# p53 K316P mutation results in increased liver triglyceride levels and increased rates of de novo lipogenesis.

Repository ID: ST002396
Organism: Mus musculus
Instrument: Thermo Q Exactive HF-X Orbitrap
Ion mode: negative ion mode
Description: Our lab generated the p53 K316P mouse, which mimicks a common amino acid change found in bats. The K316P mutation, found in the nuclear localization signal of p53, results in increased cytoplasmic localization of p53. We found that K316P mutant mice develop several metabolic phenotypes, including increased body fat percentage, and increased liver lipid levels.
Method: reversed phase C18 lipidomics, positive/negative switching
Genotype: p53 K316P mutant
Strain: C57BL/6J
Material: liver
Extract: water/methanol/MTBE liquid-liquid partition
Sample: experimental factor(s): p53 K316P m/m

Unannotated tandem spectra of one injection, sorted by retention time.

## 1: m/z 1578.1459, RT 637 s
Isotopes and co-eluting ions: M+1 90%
mz         Rel. Int.
140.011    9.9
196.037    7.0
259.243    7.1
283.264    73.1
284.269    10.1
303.233    100.0
304.236    17.5
309.280    26.7
329.248    38.1
480.313    5.3
506.326    3.2
711.538    3.0
766.541    6.9
767.536    3.3
792.554    13.8

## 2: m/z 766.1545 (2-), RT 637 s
mz         Rel. Int.
59.013     5.2
61.000     6.3
61.003     5.9
70.585     5.1
75.712     5.3
78.927     5.4
78.958     8.1
120.560    5.1
125.395    5.3
140.011    13.0
167.601    5.7
196.038    7.0
259.242    10.4
281.270    6.7
283.264    69.8
303.233    100.0
430.734    5.0
480.305    6.0

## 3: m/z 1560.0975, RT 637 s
mz         Rel. Int.
140.011    7.6
196.037    7.1
259.243    11.1
279.232    3.7
280.236    3.2
283.264    79.0
284.268    3.6
302.239    4.0
303.233    100.0
304.234    4.0
309.280    27.9
329.248    33.1
480.309    7.2
766.544    8.9
792.553    8.4

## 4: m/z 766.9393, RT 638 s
mz         Rel. Int.
59.013     8.2
61.005     11.4
61.008     14.8
78.958     13.3
131.958    7.8
140.011    17.4
159.031    8.3
196.038    7.1
225.103    7.3
283.264    94.8
284.267    9.3
302.183    12.8
303.233    100.0
327.731    7.4
552.206    8.7
711.699    9.3
711.834    11.4

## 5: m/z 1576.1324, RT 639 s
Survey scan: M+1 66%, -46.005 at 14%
mz         Rel. Int.
140.011    5.8
196.038    6.2
259.243    9.6
283.264    76.7
303.233    100.0
480.309    8.1
710.484    3.4
766.538    18.9

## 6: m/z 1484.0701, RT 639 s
mz         Rel. Int.
140.011    10.1
196.038    7.2
253.217    6.3
255.233    52.9
259.243    7.9
281.248    100.0
283.264    64.3
303.233    93.6
480.311    5.5
710.539    3.4
716.518    11.1
766.535    10.2

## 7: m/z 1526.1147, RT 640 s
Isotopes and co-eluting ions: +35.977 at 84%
mz         Rel. Int.
140.011    5.1
196.037    4.3
259.242    7.7
281.249    6.0
283.264    67.0
302.237    4.3
303.233    100.0
304.235    3.0
480.310    7.0
766.538    14.0

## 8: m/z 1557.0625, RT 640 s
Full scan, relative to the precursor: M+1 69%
mz         Rel. Int.
140.011    8.4
196.037    6.2
215.401    8.0
259.242    7.3
279.232    3.6
283.264    78.4
284.267    20.8
285.271    3.9
303.233    100.0
304.236    34.7
305.240    5.9
480.308    6.9
766.541    9.9
767.541    8.1

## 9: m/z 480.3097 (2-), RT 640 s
mz         Rel. Int.
78.958     4.4
140.011    4.1
196.037    10.3
283.264    100.0
480.309    6.2

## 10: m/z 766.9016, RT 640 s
mz         Rel. Int.
61.007     17.0
78.958     10.1
118.890    6.2
140.011    12.0
149.022    6.8
259.247    8.9
267.842    7.5
277.062    7.0
283.264    74.4
302.244    10.4
303.233    100.0
305.215    8.0
309.348    8.5
370.290    7.4
553.407    7.1
711.036    8.2

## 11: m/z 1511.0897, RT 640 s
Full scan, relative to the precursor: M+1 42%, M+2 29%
mz         Rel. Int.
140.011    6.5
196.038    6.7
255.235    3.4
259.244    4.7
279.234    6.4
281.249    100.0
282.253    24.0
283.265    39.7
284.268    8.3
303.233    52.9
304.237    13.3
307.264    5.8
711.096    5.4
742.546    4.9
766.547    3.8
767.547    4.9
791.726    3.2
804.256    3.2

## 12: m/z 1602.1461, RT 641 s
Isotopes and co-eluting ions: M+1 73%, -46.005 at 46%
mz         Rel. Int.
140.011    5.6
196.037    5.0
259.244    9.0
283.264    71.3
303.233    100.0
480.311    7.8
766.541    15.1

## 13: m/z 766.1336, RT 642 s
mz         Rel. Int.
61.003     17.4
138.011    9.9
283.264    72.0
302.189    25.1
303.233    100.0
392.778    14.0

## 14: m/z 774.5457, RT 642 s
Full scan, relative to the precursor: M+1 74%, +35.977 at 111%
mz         Rel. Int.
61.003     21.6
78.958     41.5
122.142    16.5
283.242    69.9
302.191    26.6
327.234    100.0
365.959    15.8
455.932    17.6
464.313    38.5
702.902    18.7

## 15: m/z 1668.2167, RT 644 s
mz         Rel. Int.
168.042    3.1
283.264    48.3
305.249    100.0
796.589    22.3

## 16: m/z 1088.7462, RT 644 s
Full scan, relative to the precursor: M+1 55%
mz         Rel. Int.
142.073    26.8
143.118    65.5
144.102    35.3
155.082    63.5
186.124    30.2
197.129    100.0
256.203    45.2
282.183    28.5
300.867    24.8
309.995    28.0
367.255    25.4
1088.741   42.9

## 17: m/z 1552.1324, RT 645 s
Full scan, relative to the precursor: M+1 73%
mz         Rel. Int.
140.012    6.7
196.037    5.6
218.565    7.3
218.584    3.4
259.244    8.6
279.233    36.8
283.265    87.0
303.233    100.0
480.312    11.1
742.537    4.7
766.535    10.7
1128.682   3.5

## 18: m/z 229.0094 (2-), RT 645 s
mz         Rel. Int.
229.009    100.0
230.013    2.5

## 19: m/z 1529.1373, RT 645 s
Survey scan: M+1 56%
mz         Rel. Int.
140.011    4.5
253.218    3.8
255.233    6.4
279.233    100.0
280.236    24.2
281.249    13.8
283.264    39.5
284.268    9.0
480.309    3.0
742.538    7.1
743.538    5.0

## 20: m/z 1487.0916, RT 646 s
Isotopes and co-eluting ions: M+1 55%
mz         Rel. Int.
140.011    4.1
279.233    100.0
280.237    22.7
283.265    35.4
284.269    7.9
742.543    5.7
743.540    4.3

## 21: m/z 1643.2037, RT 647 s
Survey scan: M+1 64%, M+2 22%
mz         Rel. Int.
168.042    8.6
217.358    6.8
238.126    6.5
279.234    100.0
279.716    7.3
280.237    21.6
283.265    91.3
284.268    15.7
302.185    11.6
305.249    88.7
306.252    23.3
464.378    7.1
551.455    7.3
770.579    14.1
771.569    7.7
797.593    11.5
958.506    10.1
1062.675   7.7

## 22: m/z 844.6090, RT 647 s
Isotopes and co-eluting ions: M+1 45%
mz         Rel. Int.
61.001     9.8
64.015     4.1
78.958     5.1
102.035    4.6
279.233    100.0
295.263    6.1
297.280    31.4
525.345    4.3
703.027    5.3

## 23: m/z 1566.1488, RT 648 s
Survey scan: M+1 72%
mz         Rel. Int.
140.012    4.0
279.233    100.0
283.265    39.9
302.237    4.4
303.234    4.3
480.309    3.8
742.538    11.3

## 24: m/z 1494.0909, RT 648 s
mz         Rel. Int.
140.011    5.9
196.039    4.4
239.239    3.5
279.199    5.8
279.233    100.0
283.265    41.4
331.265    90.1
418.273    3.7
436.285    7.6
480.312    3.9
742.543    7.3
750.544    8.4

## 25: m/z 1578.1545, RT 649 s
mz         Rel. Int.
131.441    3.0
140.012    4.1
196.038    5.2
226.667    3.1
236.184    3.0
259.244    6.3
279.234    19.2
283.265    74.2
303.233    100.0
331.265    3.4
334.252    3.4
356.654    3.6
379.487    3.5
480.315    8.0
700.943    3.4
766.543    13.0
767.508    3.3
1052.621   3.9

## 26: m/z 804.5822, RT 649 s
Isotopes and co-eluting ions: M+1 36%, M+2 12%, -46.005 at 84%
mz         Rel. Int.
60.997     8.6
61.000     9.6
87.987     5.7
255.233    49.0
281.249    100.0
297.281    24.3
329.652    7.0

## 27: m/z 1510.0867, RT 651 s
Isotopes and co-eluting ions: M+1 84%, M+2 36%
mz         Rel. Int.
140.011    6.9
196.038    5.8
255.233    11.8
259.245    7.0
279.233    100.0
280.237    11.7
283.264    78.4
284.269    4.9
303.233    58.3
331.266    5.5
480.313    7.3
666.970    5.3
742.545    13.1
766.537    12.2
896.051    4.5

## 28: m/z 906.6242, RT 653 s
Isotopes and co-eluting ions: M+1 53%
mz         Rel. Int.
78.958     10.7
97.937     8.9
283.243    31.5
311.295    100.0
327.234    69.1

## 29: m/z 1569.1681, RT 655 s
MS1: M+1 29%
mz         Rel. Int.
140.011    6.4
196.038    5.2
279.234    3.7
283.264    46.0
284.268    12.6
302.235    9.6
305.249    100.0
306.252    27.8
480.311    4.5
768.548    6.8
769.557    5.3

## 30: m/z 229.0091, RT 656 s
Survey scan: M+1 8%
mz         Rel. Int.
229.009    100.0

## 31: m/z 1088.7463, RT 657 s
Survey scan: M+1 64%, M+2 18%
mz         Rel. Int.
101.071    36.1
155.082    52.0
157.134    21.5
186.124    37.4
197.129    100.0
225.162    26.4
242.084    21.4
269.188    22.5
302.190    79.3
341.253    20.8
355.696    25.3
893.609    29.8
899.921    32.0

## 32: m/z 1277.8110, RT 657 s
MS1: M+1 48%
mz         Rel. Int.
302.236    28.3
306.083    100.0
449.868    16.8
577.496    17.6
972.244    19.3

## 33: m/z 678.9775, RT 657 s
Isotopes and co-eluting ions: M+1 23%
mz         Rel. Int.
60.998     13.1
80.018     5.2
85.878     4.5
131.011    5.5
166.992    100.0
314.986    13.4
319.045    5.2
415.005    6.2
444.105    5.9
549.267    5.2
678.987    16.4

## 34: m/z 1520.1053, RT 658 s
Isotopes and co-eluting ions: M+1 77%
mz         Rel. Int.
139.893    4.4
140.011    8.3
174.324    4.2
182.185    4.2
196.038    8.7
259.244    8.0
283.264    52.3
302.243    9.5
303.233    80.7
304.234    5.3
305.249    100.0
331.277    4.2
446.305    6.2
464.313    9.8
480.306    5.6
499.896    4.6
750.543    10.1
768.555    6.4

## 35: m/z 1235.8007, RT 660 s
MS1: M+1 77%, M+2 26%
mz         Rel. Int.
87.008     48.4
88.960     6.2
100.039    6.5
112.040    7.7
113.023    8.1
142.050    8.5
157.202    6.7
170.047    6.0
290.089    100.0
593.019    6.9
706.658    11.9
743.931    6.8
916.918    7.0
1235.795   13.0

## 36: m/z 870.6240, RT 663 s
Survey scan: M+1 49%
mz         Rel. Int.
61.002     17.2
297.280    51.3
305.248    100.0
419.912    7.4
466.656    9.3
755.282    7.8

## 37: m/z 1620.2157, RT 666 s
mz         Rel. Int.
168.043    3.7
255.232    12.5
281.249    100.0
283.264    37.1
309.281    14.0
772.586    23.8

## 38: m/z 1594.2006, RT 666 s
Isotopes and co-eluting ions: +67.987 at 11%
mz         Rel. Int.
168.042    4.1
224.070    5.1
255.233    99.7
279.234    12.1
281.249    100.0
283.264    91.5
297.280    3.9
302.183    5.1
309.281    12.0
508.343    4.5
746.569    22.1
772.585    20.9

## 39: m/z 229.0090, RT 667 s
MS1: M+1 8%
mz         Rel. Int.
229.009    100.0

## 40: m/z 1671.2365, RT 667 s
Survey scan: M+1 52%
mz         Rel. Int.
168.042    8.0
224.069    5.3
259.243    4.7
281.214    5.5
281.249    100.0
282.252    21.2
283.264    36.1
284.267    8.2
302.242    4.9
303.233    58.6
304.236    15.0
311.296    46.1
312.299    8.3
536.368    6.1
772.581    12.1
773.588    8.3
822.608    12.8
823.601    11.3

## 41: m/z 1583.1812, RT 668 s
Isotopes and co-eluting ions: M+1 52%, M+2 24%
mz         Rel. Int.
140.011    4.5
196.036    4.7
279.233    4.3
283.264    64.0
284.267    13.8
287.273    4.4
302.238    4.2
303.233    5.2
331.264    100.0
332.267    28.6
480.310    4.5
794.572    10.8
795.570    8.5

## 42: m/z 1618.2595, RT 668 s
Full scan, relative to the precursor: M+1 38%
mz         Rel. Int.
168.042    81.1
169.046    4.2
213.853    3.9
279.233    11.5
281.249    43.4
282.252    4.3
283.265    23.3
662.718    3.5
769.624    100.0
770.627    67.7
772.590    7.6
773.603    6.2
795.635    4.1
1145.581   3.6
1362.873   3.8

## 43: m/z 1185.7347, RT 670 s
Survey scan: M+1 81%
mz         Rel. Int.
146.923    4.8
152.995    100.0
200.060    4.7
235.931    4.3
279.233    89.6
326.275    4.7
415.228    14.3
433.237    18.9
502.785    5.3
590.303    4.7
695.476    5.4
943.888    4.9
971.373    5.7
975.252    4.9
999.708    6.5

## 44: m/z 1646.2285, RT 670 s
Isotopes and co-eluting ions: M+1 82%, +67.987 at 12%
mz         Rel. Int.
168.042    22.0
255.233    8.6
279.234    7.7
281.249    100.0
283.265    79.4
302.240    6.4
303.233    5.3
307.265    67.0
309.277    5.8
311.295    6.9
508.340    6.0
705.511    5.2
772.581    24.1
796.642    14.6
797.643    9.0
798.609    17.8
1012.744   5.0
1336.034   4.9

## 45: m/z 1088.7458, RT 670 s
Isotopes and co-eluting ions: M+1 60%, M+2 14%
mz         Rel. Int.
143.119    51.2
144.102    29.6
155.082    93.7
186.125    58.1
197.129    100.0
256.203    35.3
282.181    32.9
390.030    27.0
454.297    26.4
508.351    29.8
538.973    28.4
832.777    29.5
893.607    50.1

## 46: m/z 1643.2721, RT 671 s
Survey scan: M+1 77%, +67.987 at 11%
mz         Rel. Int.
129.249    3.0
168.042    71.4
229.035    3.4
281.248    25.2
283.265    10.3
302.241    10.7
307.264    4.0
713.051    4.7
769.624    30.2
772.588    5.6
795.638    100.0
796.636    3.7
869.963    3.4
1066.524   3.7
1450.664   3.6
1517.619   3.9

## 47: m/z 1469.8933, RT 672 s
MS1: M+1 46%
mz         Rel. Int.
113.024    15.2
158.046    35.1
168.047    13.9
181.188    13.1
274.968    12.7
302.237    50.8
306.083    100.0
307.087    25.5
318.770    13.5
707.539    14.3
713.345    27.1
885.539    16.2
1316.049   16.0
1469.890   49.9

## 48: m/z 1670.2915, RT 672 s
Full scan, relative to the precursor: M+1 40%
mz         Rel. Int.
143.861    5.4
149.369    6.3
151.783    5.8
168.042    95.2
170.038    5.8
279.232    25.8
281.248    10.6
283.264    8.4
302.238    17.0
307.264    22.3
311.297    13.8
355.153    6.3
411.945    6.0
713.277    7.2
795.641    100.0
796.640    64.3
799.585    7.2

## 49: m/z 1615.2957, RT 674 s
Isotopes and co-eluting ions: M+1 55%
mz         Rel. Int.
122.778    6.0
122.983    6.1
130.682    7.3
164.654    6.9
168.042    100.0
183.298    6.1
202.885    5.8
235.387    5.8
238.858    6.1
257.067    6.5
554.054    6.6
711.956    9.3
743.611    43.5
744.607    36.4
769.621    18.7
770.627    14.6
795.642    59.5
796.640    33.0

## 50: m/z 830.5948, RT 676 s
mz         Rel. Int.
61.010     12.0
78.958     100.0
156.136    5.0
168.042    66.2
279.233    21.6
283.264    7.7
360.766    5.3
425.758    5.6
712.383    8.5
770.628    31.2

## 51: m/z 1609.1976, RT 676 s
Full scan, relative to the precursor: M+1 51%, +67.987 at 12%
mz         Rel. Int.
115.654    3.4
120.589    3.7
140.011    8.1
147.234    3.3
196.037    5.9
259.243    8.2
303.233    100.0
304.237    24.0
311.296    65.9
312.298    18.9
426.930    3.5
504.955    4.1
508.341    8.7
560.203    4.2
565.772    3.5
794.571    8.0
795.571    7.5

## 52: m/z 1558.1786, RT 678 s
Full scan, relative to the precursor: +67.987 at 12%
mz         Rel. Int.
131.001    3.9
140.011    4.1
255.233    11.2
279.234    4.6
281.249    100.0
281.305    4.1
282.254    5.2
283.264    38.5
302.190    11.7
309.280    33.3
430.253    3.8
711.719    4.8
744.554    11.0
749.524    4.2
857.190    3.7
1122.136   4.0

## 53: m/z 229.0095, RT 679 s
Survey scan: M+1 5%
mz         Rel. Int.
229.009    100.0

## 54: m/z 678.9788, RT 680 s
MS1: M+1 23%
mz         Rel. Int.
60.998     8.4
61.001     6.6
92.130     5.2
166.992    100.0
174.064    4.8
314.987    16.4
346.380    5.3
678.980    21.5

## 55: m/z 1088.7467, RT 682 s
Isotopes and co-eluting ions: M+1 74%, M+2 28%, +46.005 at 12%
mz         Rel. Int.
76.959     24.9
101.071    44.8
107.861    22.7
143.118    39.2
155.081    56.6
186.123    55.6
197.129    100.0
256.203    45.1
459.662    37.0
478.707    28.3
604.538    26.9
893.609    37.8
1088.749   59.1

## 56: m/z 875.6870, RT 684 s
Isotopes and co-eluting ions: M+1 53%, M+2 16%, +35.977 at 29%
mz         Rel. Int.
61.000     16.3
69.014     7.3
78.958     100.0
168.042    83.9
302.238    14.5
350.083    6.5
791.713    8.3
815.662    26.4

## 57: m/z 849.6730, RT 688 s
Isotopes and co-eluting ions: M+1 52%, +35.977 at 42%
mz         Rel. Int.
61.003     9.3
78.958     100.0
168.042    83.3
263.807    6.8
274.751    8.3
789.649    30.3

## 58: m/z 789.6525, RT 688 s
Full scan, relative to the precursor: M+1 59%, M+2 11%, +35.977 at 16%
mz         Rel. Int.
61.000     9.8
63.078     4.2
78.958     96.3
110.002    4.6
121.039    6.2
152.186    4.9
152.996    4.4
168.042    100.0
185.021    5.0
199.194    4.7
283.264    4.9
477.456    5.2
789.653    18.5

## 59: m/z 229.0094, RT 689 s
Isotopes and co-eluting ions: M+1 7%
mz         Rel. Int.
229.009    100.0

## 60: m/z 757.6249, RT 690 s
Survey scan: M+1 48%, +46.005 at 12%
mz         Rel. Int.
61.004     3.5
78.958     100.0
168.042    69.7
302.237    4.4
757.625    26.5
